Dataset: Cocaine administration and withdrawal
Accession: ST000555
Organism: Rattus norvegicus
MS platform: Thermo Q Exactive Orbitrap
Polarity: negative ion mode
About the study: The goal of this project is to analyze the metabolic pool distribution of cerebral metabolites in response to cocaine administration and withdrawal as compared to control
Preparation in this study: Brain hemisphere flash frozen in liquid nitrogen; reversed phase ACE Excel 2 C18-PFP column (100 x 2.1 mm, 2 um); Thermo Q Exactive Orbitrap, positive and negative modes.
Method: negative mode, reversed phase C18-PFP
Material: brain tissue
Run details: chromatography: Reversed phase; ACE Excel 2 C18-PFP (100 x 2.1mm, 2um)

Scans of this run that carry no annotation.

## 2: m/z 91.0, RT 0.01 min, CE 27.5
m/z          相対強度
59.0         47
71.0         94
89.0         32
91.0         1000

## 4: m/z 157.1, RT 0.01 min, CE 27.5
m/z          相対強度
95.0         9
96.0         7
99.1         6
110.9        8
111.8        15
113.0        45
114.0        6
128.9        6
139.0        84
157.1        1000

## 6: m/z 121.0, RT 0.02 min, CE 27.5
m/z          相対強度
76.8         32
93.1         12
101.9        3
103.1        12
120.8        1000

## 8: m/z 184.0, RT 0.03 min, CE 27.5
m/z          相対強度
89.0         307
92.2         70
92.9         70
101.1        139
109.1        78
124.5        114
138.9        1000
140.4        63
165.1        411
166.1        185

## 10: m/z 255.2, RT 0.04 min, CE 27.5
m/z          相対強度
193.1        136
209.1        65
211.2        42
226.0        42
228.0        48
236.9        1000
238.2        161
239.8        64
245.8        114
255.1        426

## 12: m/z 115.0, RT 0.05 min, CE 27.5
m/z          相対強度
71.0         8
87.0         10
97.0         7
115.1        1000

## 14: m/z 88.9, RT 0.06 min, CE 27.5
m/z          相対強度
88.0         14
89.0         1000

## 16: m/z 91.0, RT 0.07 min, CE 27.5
m/z          相対強度
59.0         45
70.9         65
89.0         43
91.0         1000

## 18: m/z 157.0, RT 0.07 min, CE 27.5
m/z          相対強度
85.1         6
111.0        26
113.1        83
115.0        7
116.9        13
128.2        9
128.9        13
139.2        81
157.1        1000

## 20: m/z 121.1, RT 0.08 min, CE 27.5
m/z          相対強度
77.0         30
93.0         9
121.0        1000

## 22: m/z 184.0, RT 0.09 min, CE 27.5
m/z          相対強度
69.0         113
89.0         534
101.1        183
109.1        96
125.3        102
139.1        1000
139.9        300
141.1        106
155.1        150
165.0        920

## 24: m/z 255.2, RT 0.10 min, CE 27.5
m/z          相対強度
170.9        33
192.1        49
210.3        49
211.1        249
225.4        48
231.9        40
235.9        182
237.0        1000
246.1        124
246.8        85

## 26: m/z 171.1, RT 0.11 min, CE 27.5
m/z          相対強度
83.0         28
109.0        26
113.0        21
125.1        46
126.2        31
127.0        248
138.8        25
153.1        143
153.9        32
171.1        1000

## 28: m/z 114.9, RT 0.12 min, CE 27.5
m/z          相対強度
70.9         13
97.0         9
115.0        1000

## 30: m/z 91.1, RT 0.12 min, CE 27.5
m/z          相対強度
59.0         72
71.0         68
89.0         11
90.9         1000

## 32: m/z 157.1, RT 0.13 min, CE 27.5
m/z          相対強度
111.0        22
112.8        89
126.0        8
128.9        25
138.0        8
139.1        39
157.1        1000

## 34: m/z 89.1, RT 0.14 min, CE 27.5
m/z          相対強度
87.9         82
89.0         1000

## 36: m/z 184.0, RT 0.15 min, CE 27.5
m/z          相対強度
89.0         754
101.2        251
125.2        295
137.2        210
139.1        1000
140.1        296
141.1        445
165.0        896
166.2        288
167.2        190

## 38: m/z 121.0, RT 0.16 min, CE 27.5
m/z          相対強度
77.0         31
92.9         9
120.9        1000

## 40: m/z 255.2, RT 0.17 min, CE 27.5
m/z          相対強度
134.9        48
142.1        62
191.8        71
211.3        71
212.9        49
235.9        65
236.9        1000
238.0        65
247.1        75
255.2        224

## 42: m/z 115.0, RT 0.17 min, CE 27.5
m/z          相対強度
71.0         20
97.1         15
115.0        1000

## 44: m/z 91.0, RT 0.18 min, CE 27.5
m/z          相対強度
59.0         44
71.0         91
89.1         53
90.9         1000

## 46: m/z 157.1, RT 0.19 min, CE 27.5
m/z          相対強度
95.0         8
112.2        29
113.0        68
114.1        22
117.0        15
126.8        14
129.1        10
130.0        8
139.0        56
157.0        1000

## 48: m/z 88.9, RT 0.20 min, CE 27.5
m/z          相対強度
59.0         2
88.8         1000

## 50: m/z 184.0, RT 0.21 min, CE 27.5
m/z          相対強度
88.9         398
101.2        95
109.0        113
112.9        113
123.0        137
124.9        161
139.0        768
155.1        116
165.0        1000
166.1        98

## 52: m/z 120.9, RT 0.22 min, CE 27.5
m/z          相対強度
77.0         40
121.1        1000

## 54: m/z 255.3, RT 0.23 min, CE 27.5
m/z          相対強度
113.2        35
211.2        350
212.2        79
225.3        49
236.0        67
236.9        1000
238.1        339
246.0        197
255.0        414

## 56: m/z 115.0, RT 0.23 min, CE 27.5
m/z          相対強度
97.0         21
115.0        1000

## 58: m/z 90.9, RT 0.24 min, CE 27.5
m/z          相対強度
58.9         38
70.9         54
89.0         42
90.9         1000

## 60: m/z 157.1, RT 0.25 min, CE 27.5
m/z          相対強度
97.1         8
99.0         13
111.0        14
111.9        5
112.9        53
114.0        10
117.0        6
128.2        6
139.1        63
157.1        1000

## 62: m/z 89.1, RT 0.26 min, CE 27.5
m/z          相対強度
88.2         139
88.9         1000

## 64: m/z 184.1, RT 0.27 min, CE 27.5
m/z          相対強度
89.0         373
93.2         166
124.9        167
139.0        1000
140.0        302
141.1        444
155.3        167
164.9        543
167.0        230
184.2        191

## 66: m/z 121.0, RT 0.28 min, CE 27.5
m/z          相対強度
77.0         40
106.0        8
120.9        1000

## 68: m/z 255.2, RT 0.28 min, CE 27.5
m/z          相対強度
182.1        47
193.2        105
211.2        416
236.2        123
236.9        1000
238.0        199
245.1        47
245.9        80
246.9        61
255.2        235

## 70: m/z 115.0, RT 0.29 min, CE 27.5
m/z          相対強度
70.9         21
87.1         7
96.9         8
115.0        1000

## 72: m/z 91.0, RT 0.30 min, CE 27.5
m/z          相対強度
58.9         54
71.0         83
88.9         38
91.0         1000

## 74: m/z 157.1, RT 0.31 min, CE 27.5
m/z          相対強度
87.0         13
95.1         9
98.9         5
112.9        89
114.1        7
115.0        6
127.9        5
130.1        10
139.0        57
157.1        1000

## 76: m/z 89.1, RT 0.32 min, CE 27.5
m/z          相対強度
71.0         6
88.9         1000

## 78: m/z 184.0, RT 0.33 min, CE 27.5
m/z          相対強度
89.0         503
99.1         132
101.0        227
108.9        184
125.0        170
139.0        1000
140.1        129
155.1        226
165.0        809
166.0        221

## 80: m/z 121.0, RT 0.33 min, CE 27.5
m/z          相対強度
77.1         69
121.0        1000

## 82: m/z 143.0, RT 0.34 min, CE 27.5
m/z          相対強度
99.1         13
102.0        6
110.9        6
114.1        19
124.4        12
125.1        17
143.0        1000

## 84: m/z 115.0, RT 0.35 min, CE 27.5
m/z          相対強度
70.9         12
97.0         9
114.9        1000

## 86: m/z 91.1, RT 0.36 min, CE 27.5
m/z          相対強度
58.9         29
70.9         71
88.8         49
91.0         1000

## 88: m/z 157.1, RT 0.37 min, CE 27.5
m/z          相対強度
97.1         5
113.1        73
114.1        6
128.1        8
129.0        12
139.0        62
157.1        1000

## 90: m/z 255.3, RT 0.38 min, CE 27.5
m/z          相対強度
192.2        123
193.1        36
210.9        74
224.9        153
228.1        42
236.2        168
237.0        1000
237.8        124
246.3        280
255.5        425

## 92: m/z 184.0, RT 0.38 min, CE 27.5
m/z          相対強度
68.9         90
87.1         84
88.9         400
101.1        120
109.0        256
139.1        1000
140.0        195
141.1        119
153.1        94
164.9        907

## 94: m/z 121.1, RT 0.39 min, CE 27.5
m/z          相対強度
77.0         33
93.1         11
101.0        5
121.0        1000

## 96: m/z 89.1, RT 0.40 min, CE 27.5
m/z          相対強度
88.0         118
88.9         1000

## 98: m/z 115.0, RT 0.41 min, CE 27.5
m/z          相対強度
71.0         17
85.0         5
97.0         17
115.0        1000

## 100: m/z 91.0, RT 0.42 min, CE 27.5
m/z          相対強度
59.1         43
70.9         81
88.9         31
90.9         1000

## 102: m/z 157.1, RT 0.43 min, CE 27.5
m/z          相対強度
72.9         10
101.0        15
110.9        19
113.0        101
127.1        13
138.9        69
139.9        9
157.0        1000

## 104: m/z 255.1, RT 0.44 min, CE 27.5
m/z          相対強度
192.0        61
192.9        103
211.0        100
232.1        72
236.0        125
236.8        1000
237.9        171
244.9        48
250.5        67
255.2        310

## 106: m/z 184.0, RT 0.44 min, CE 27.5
m/z          相対強度
88.9         477
101.0        146
109.0        197
125.1        91
137.0        111
139.0        1000
139.9        188
141.0        279
155.0        173
165.0        770

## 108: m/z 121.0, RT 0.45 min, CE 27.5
m/z          相対強度
76.9         29
93.0         13
101.0        14
120.9        1000

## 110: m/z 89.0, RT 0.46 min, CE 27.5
m/z          相対強度
87.9         65
88.9         1000

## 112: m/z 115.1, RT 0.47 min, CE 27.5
m/z          相対強度
71.1         11
97.0         18
114.9        1000

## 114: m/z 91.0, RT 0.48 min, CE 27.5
m/z          相対強度
59.0         47
70.9         70
88.9         41
90.9         1000

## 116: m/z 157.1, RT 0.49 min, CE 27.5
m/z          相対強度
112.8        108
113.9        11
127.0        5
139.0        99
140.0        7
157.0        1000

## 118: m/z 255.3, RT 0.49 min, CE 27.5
m/z          相対強度
144.7        35
183.1        76
211.1        81
222.8        52
235.7        44
236.8        1000
237.8        139
240.2        39
246.4        58
255.1        267

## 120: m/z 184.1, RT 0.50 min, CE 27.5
m/z          相対強度
89.0         816
109.0        235
122.8        177
139.1        843
140.1        205
140.9        264
155.4        201
156.2        213
165.0        1000
166.0        173

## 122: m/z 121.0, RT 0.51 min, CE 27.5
m/z          相対強度
76.9         30
93.0         18
121.0        1000

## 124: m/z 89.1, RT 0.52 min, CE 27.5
m/z          相対強度
71.0         6
88.9         1000

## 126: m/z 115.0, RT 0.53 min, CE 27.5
m/z          相対強度
59.0         5
97.1         20
115.0        1000

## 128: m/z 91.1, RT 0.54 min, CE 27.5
m/z          相対強度
59.0         43
70.8         91
89.0         38
91.0         1000

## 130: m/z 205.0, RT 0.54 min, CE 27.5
m/z          相対強度
124.9        1000
161.0        64
186.9        868

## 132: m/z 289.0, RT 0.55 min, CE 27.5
m/z          相対強度
271.1        1000

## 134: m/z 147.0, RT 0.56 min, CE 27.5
m/z          相対強度
128.9        1000
147.0        61

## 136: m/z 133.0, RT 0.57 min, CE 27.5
m/z          相対強度
87.0         8
114.9        235
133.1        1000

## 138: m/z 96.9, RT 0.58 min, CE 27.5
m/z          相対強度
79.0         13
97.1         1000

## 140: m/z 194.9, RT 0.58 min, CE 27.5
m/z          相対強度
97.0         43
176.9        1000

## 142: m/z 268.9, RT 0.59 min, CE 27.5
m/z          相対強度
170.9        1000
251.0        36

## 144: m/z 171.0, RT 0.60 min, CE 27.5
m/z          相対強度
78.9         1000
152.9        30
170.9        40

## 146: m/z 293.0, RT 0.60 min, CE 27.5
m/z          相対強度
194.9        1000

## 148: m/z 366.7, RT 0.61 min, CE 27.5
m/z          相対強度
268.9        1000

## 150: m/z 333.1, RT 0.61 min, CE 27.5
m/z          相対強度
152.9        1000
241.0        585

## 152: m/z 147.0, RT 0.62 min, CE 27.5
m/z          相対強度
102.0        40
128.0        1000
129.0        60
147.1        56

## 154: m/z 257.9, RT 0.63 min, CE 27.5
m/z          相対強度
170.9        1000
196.0        32
239.0        184
240.1        36

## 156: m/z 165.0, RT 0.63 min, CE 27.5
m/z          相対強度
74.9         61
128.9        339
146.9        1000
164.9        112

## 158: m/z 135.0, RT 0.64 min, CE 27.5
m/z          相対強度
74.9         129
88.9         26
90.9         37
117.0        291
134.9        1000

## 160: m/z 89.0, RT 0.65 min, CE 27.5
m/z          相対強度
88.2         132
89.1         1000

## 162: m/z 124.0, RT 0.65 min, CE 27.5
m/z          相対強度
124.0        1000

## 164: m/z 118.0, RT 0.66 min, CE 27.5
m/z          相対強度
72.8         12
74.0         84
117.9        1000

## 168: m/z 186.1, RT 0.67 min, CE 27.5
m/z          相対強度
91.0         221
92.1         354
92.9         272
118.0        255
124.0        382
147.0        632
148.0        532
166.2        537
167.0        1000
167.9        459

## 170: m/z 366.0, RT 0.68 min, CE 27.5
m/z          相対強度
118.9        37
142.9        44
160.8        57
178.9        1000
185.1        181
186.1        243
276.2        107
281.1        39
306.0        65
320.9        48

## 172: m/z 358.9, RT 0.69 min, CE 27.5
m/z          相対強度
171.1        154
221.0        190
238.9        183
242.0        180
273.0        297
274.0        1000
274.9        208
289.0        150
314.1        119
315.1        210

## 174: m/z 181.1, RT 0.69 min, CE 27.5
m/z          相対強度
89.0         488
101.0        653
113.0        181
118.9        518
131.0        226
143.0        193
144.0        188
148.9        148
162.0        458
163.0        1000

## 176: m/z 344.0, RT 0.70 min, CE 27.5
m/z          相対強度
163.9        1000

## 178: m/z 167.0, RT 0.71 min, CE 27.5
m/z          相対強度
123.9        136
167.1        1000

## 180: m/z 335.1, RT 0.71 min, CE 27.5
m/z          相対強度
167.1        1000

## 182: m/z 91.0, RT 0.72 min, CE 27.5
m/z          相対強度
59.0         23
71.1         32
89.0         33
91.0         1000

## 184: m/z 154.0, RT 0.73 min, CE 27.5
m/z          相対強度
93.0         17
107.9        10
109.0        24
110.0        22
118.0        9
136.0        211
136.9        225
154.0        1000

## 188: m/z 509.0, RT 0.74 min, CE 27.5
m/z          相対強度
166.9        1000

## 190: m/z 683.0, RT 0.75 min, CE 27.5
m/z          相対強度
281.0        47
323.1        38
340.4        116
341.0        1000
503.0        100
604.8        36
622.9        167

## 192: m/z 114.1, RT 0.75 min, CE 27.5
m/z          相対強度
114.1        1000

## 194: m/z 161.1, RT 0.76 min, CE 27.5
m/z          相対強度
59.0         46
72.9         106
83.0         379
86.9         60
100.9        1000
112.9        70
115.0        39
116.9        81
132.8        94
143.0        81

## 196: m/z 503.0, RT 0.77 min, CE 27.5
m/z          相対強度
179.0        107
221.1        222
263.0        135
280.8        280
425.0        1000
443.0        36
467.1        30
484.5        112
485.1        604

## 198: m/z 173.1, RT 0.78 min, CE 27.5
m/z          相対強度
131.0        1000
156.0        143

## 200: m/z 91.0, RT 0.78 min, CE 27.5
m/z          相対強度
59.0         23
71.1         34
89.0         18
91.1         1000

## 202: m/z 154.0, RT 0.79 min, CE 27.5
m/z          相対強度
93.0         23
108.0        15
109.0        47
110.0        38
118.0        13
136.0        309
137.0        322
154.0        1000

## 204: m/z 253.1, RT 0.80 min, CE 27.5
m/z          相対強度
88.9         268
91.1         115
101.0        383
113.0        239
119.0        360
131.0        130
143.0        377
150.9        134
160.9        459
178.9        1000
